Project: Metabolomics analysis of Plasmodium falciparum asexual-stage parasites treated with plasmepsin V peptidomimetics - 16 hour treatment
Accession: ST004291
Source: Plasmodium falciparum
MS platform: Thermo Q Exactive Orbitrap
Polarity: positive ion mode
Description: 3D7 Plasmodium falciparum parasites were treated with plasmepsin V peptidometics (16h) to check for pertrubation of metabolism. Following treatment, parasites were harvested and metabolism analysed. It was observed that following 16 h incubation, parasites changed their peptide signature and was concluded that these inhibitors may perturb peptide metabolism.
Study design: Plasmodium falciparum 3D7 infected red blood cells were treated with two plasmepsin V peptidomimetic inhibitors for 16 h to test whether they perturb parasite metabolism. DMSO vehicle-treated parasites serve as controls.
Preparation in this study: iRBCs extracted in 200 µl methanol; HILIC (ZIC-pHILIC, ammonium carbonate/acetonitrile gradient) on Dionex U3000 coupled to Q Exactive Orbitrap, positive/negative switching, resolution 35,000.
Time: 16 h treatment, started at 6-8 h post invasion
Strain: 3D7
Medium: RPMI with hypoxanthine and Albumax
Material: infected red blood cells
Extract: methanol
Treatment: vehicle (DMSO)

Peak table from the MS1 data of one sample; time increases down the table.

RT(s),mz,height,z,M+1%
900,87.044,1.1e5,-,-
900,96.928,1.1e5,-,-
900,285.155,7.8e4,-,-
900,88.076,4.6e4,-,-
900,657.677,4.0e4,-,-
900,628.676,3.9e4,-,-
901,375.199,5.3e4,-,-
901,787.658,3.7e4,-,-
902,342.265,5.5e4,-,-
902,212.074,5.4e4,-,-
903,336.047,1.7e5,-,-
903,246.116,1.0e5,-,-
903,87.055,8.1e4,-,-
903,86.060,6.0e4,-,-
903,188.103,4.7e4,-,-
904,144.982,1.6e5,-,-
904,203.114,4.9e4,-,-
904,157.074,4.8e4,-,-
904,112.087,4.6e4,-,-
904,577.699,4.4e4,-,-
905,247.166,5.0e4,-,-
907,87.055,1.2e5,-,-
907,116.034,9.9e4,-,-
907,186.124,3.9e4,-,-
908,279.047,2.1e5,-,-
908,173.015,1.8e5,-,-
908,251.164,7.8e4,-,-
908,258.118,7.0e4,-,-
908,346.884,5.2e4,-,-
908,199.169,4.9e4,-,-
908,210.970,4.8e4,-,-
908,212.043,4.8e4,-,-
908,132.065,4.3e4,-,-
908,646.655,3.9e4,-,-
909,244.165,2.2e5,1,12
909,472.376,7.0e4,-,-
909,296.116,4.1e4,-,-
909,889.588,3.6e4,-,-
910,229.088,9.0e4,-,-
910,246.928,8.6e4,-,-
